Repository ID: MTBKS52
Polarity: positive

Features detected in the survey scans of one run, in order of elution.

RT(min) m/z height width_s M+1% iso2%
17.64 589.546 5.3e1 4 - -
17.64 751.532 4.7e1 9 - -
17.64 512.513 4.0e1 4 - -
17.64 533.470 3.6e1 7 - -
17.64 556.580 3.5e1 6 - -
17.64 304.973 1.9e1 5 - -
17.65 690.669 7.2e1 14 - -
17.65 677.652 6.7e1 13 - -
17.65 597.608 5.5e1 6 - -
17.65 482.471 3.0e1 5 - -
17.65 469.919 2.4e1 6 - -
17.66 663.638 6.5e1 9 - -
17.66 158.965 6.0e1 10 - -
17.66 679.666 4.5e1 3 - -
17.66 547.482 4.4e1 5 - -
17.66 362.933 3.4e1 6 - -
17.66 217.106 3.0e1 5 - -
17.66 242.928 1.9e1 3 - -
17.66 575.406 1.5e1 4 - -
17.66 281.939 1.4e1 4 - -
17.67 631.584 7.6e1 11 - -
17.67 615.549 6.4e1 10 - -
17.67 750.513 6.1e1 7 - -
17.67 673.632 5.3e1 5 - -
17.67 561.497 5.3e1 11 - -
17.67 445.312 3.2e1 5 - -
17.67 685.436 2.8e1 6 - -
17.67 371.268 2.7e1 3 - -
17.67 339.339 1.9e1 3 - -
17.67 197.974 1.5e1 4 - -
17.67 656.599 6.9e1 8 - -
17.67 668.623 6.7e1 7 - -
17.67 696.651 6.6e1 7 - -
17.67 716.678 6.5e1 11 - -
17.67 750.731 3.7e1 3 - -
17.67 772.706 2.9e1 7 - -
17.67 709.488 2.0e1 6 - -
17.68 754.711 3.5e1 4 - -
17.68 815.696 2.0e1 7 - -
17.69 575.520 6.9e1 7 - -
17.69 675.645 6.0e1 7 - -
17.69 744.700 4.8e1 6 - -
17.69 683.625 4.7e1 6 - -
17.69 750.532 4.6e1 5 - -
17.69 764.733 3.7e1 5 - -
17.69 708.515 3.3e1 3 - -
17.69 625.523 2.8e1 5 - -
17.69 705.506 2.5e1 3 - -
17.69 415.304 2.4e1 10 - -
17.69 533.357 2.2e1 5 - -
17.69 304.980 1.9e1 12 - -
17.70 670.612 5.9e1 8 - -
17.70 522.498 5.4e1 12 - -
17.70 762.740 4.9e1 5 - -
17.70 380.336 2.4e1 8 - -
17.71 707.666 5.5e1 5 - -
17.71 525.518 4.2e1 11 - -
17.71 506.461 4.0e1 12 - -
17.71 273.164 2.9e1 8 - -
17.71 100.113 2.0e1 5 - -
17.71 135.002 1.3e1 5 - -
17.72 617.574 7.5e1 10 - -
17.72 661.623 7.5e1 6 - -
17.72 697.632 4.9e1 5 - -
17.72 508.472 3.7e1 9 - -
17.72 494.467 3.4e1 6 - -
17.72 498.494 3.3e1 6 - -
17.72 749.678 3.0e1 6 - -
17.72 770.722 2.7e1 4 - -
17.72 645.595 6.9e1 14 - -
17.72 589.536 6.6e1 8 - -
17.72 651.647 5.6e1 3 - -
17.72 710.661 5.1e1 3 - -
17.72 613.543 5.0e1 15 - -
17.72 663.465 3.6e1 5 - -
17.72 518.466 3.0e1 17 - -
17.72 597.498 2.8e1 3 - -
17.72 491.426 2.5e1 4 - -
17.72 766.706 2.2e1 7 - -
17.72 415.296 2.0e1 5 - -
17.73 588.541 7.5e1 13 - -
17.73 540.542 6.7e1 12 - -
17.73 600.544 6.3e1 9 - -
17.73 565.538 6.1e1 13 - -
17.73 628.575 5.7e1 13 - -
17.73 523.490 5.4e1 5 - -
17.73 586.527 4.8e1 8 - -
17.73 546.493 4.7e1 4 - -
17.73 669.592 4.6e1 6 - -
17.73 701.639 4.5e1 11 - -
17.73 736.705 4.0e1 7 - -
17.73 784.737 2.5e1 4 - -
17.73 541.559 2.2e1 3 - -
17.74 712.640 5.7e1 4 - -
17.74 643.580 5.4e1 5 - -
17.74 687.635 4.9e1 3 - -
17.74 689.668 4.5e1 7 - -
17.74 558.489 3.1e1 4 - -
17.74 528.547 3.0e1 4 - -
17.74 489.419 2.5e1 3 - -
17.74 479.439 1.8e1 4 - -
17.74 464.418 1.6e1 4 - -
17.74 499.379 1.5e1 5 - -
17.75 666.676 7.1e1 8 - -
17.75 601.540 6.1e1 9 - -
17.75 629.569 6.0e1 6 - -
17.75 684.625 5.7e1 9 - -
17.75 700.657 5.7e1 4 - -
17.75 575.528 5.7e1 5 - -
17.75 718.676 5.4e1 4 - -
17.75 746.726 4.2e1 5 - -
17.75 520.480 4.2e1 6 - -
17.75 521.489 3.5e1 5 - -
17.75 513.417 2.0e1 5 - -
17.76 554.561 7.6e1 5 - -
17.76 635.616 7.1e1 3 - -
17.76 524.511 6.1e1 13 - -
17.76 574.529 5.3e1 7 - -
17.76 559.488 4.9e1 4 - -
17.76 539.527 4.7e1 6 - -
17.76 640.565 4.7e1 3 - -
17.76 585.499 4.6e1 6 - -
17.76 599.516 4.3e1 5 - -
17.76 357.263 4.2e1 3 - -
17.76 519.459 4.2e1 8 - -
17.76 509.469 3.8e1 3 - -
17.76 738.671 3.6e1 4 - -
17.76 451.397 1.5e1 8 - -
17.77 602.563 7.0e1 3 - -
17.77 642.586 6.2e1 8 - -
17.77 551.526 5.5e1 4 - -
17.77 641.559 4.5e1 3 - -
17.77 728.680 4.4e1 4 - -
17.77 598.619 3.9e1 4 - -
17.77 640.667 3.3e1 3 - -
17.77 480.439 2.3e1 3 - -
17.77 708.495 2.3e1 6 - -
17.77 136.022 1.3e1 4 - -
17.78 536.508 6.7e1 10 - -
17.78 614.553 6.5e1 3 - -
17.78 549.505 6.0e1 10 - -
17.78 561.510 5.2e1 4 - -
17.78 704.697 5.1e1 3 - -
17.78 532.474 3.6e1 9 - -
17.78 445.321 3.2e1 6 - -
17.78 694.500 2.8e1 3 - -
17.78 550.527 6.7e1 3 - -
17.78 657.600 6.4e1 6 - -
17.78 742.597 2.1e1 4 - -
17.79 555.558 3.6e1 3 - -
17.82 306.888 6.9e1 2 - -
17.82 117.961 6.0e1 2 - -
17.82 312.891 5.5e1 3 - -
17.82 109.965 4.6e1 2 - -
17.83 284.912 6.8e1 4 - -
17.83 520.707 3.5e1 3 - -
17.83 165.985 7.0e1 6 - -
17.83 124.960 3.3e1 3 - -
17.83 139.927 2.9e1 2 - -
17.84 358.812 6.3e1 7 - -
17.84 142.962 4.9e1 4 - -
17.84 155.980 3.2e1 4 - -
17.85 274.860 6.7e1 4 - -
17.88 259.889 4.6e1 6 - -
17.88 446.721 3.3e1 3 - -
17.88 342.813 2.4e1 5 - -
17.88 255.907 2.0e1 5 - -
17.88 166.986 1.8e1 4 - -
17.88 253.909 5.6e1 4 - -
17.88 314.824 2.6e1 4 - -
17.89 254.913 6.4e1 7 - -
17.89 174.956 5.4e1 4 - -
17.89 133.927 4.8e1 3 - -
17.90 129.954 2.3e1 3 - -
17.90 381.775 1.8e1 5 - -
17.91 270.894 5.9e1 4 - -
17.91 199.981 5.4e1 4 - -
17.91 159.964 5.3e1 6 - -
17.91 293.857 4.2e1 3 - -
17.91 434.723 2.1e1 5 - -
17.93 169.976 6.9e1 8 - -
17.93 299.900 3.7e1 3 - -
17.93 126.958 3.5e1 6 - -
17.93 420.793 3.3e1 5 - -
17.93 185.983 2.0e1 3 - -
17.94 163.994 2.7e1 7 - -
17.94 294.862 2.0e1 4 - -
17.94 140.958 3.4e1 6 - -
17.94 296.866 1.4e1 3 - -
17.95 156.970 4.7e1 13 - -
17.95 201.010 3.6e1 4 - -
17.95 262.859 3.4e1 9 - -
17.95 144.985 3.0e1 5 - -
17.95 158.000 2.6e1 8 - -
17.95 184.989 2.3e1 7 - -
17.96 453.788 6.6e1 9 - -
17.96 112.959 6.4e1 19 - -
17.96 110.520 4.5e1 12 - -
17.96 512.820 4.1e1 9 - -
17.96 153.002 2.7e1 8 - -
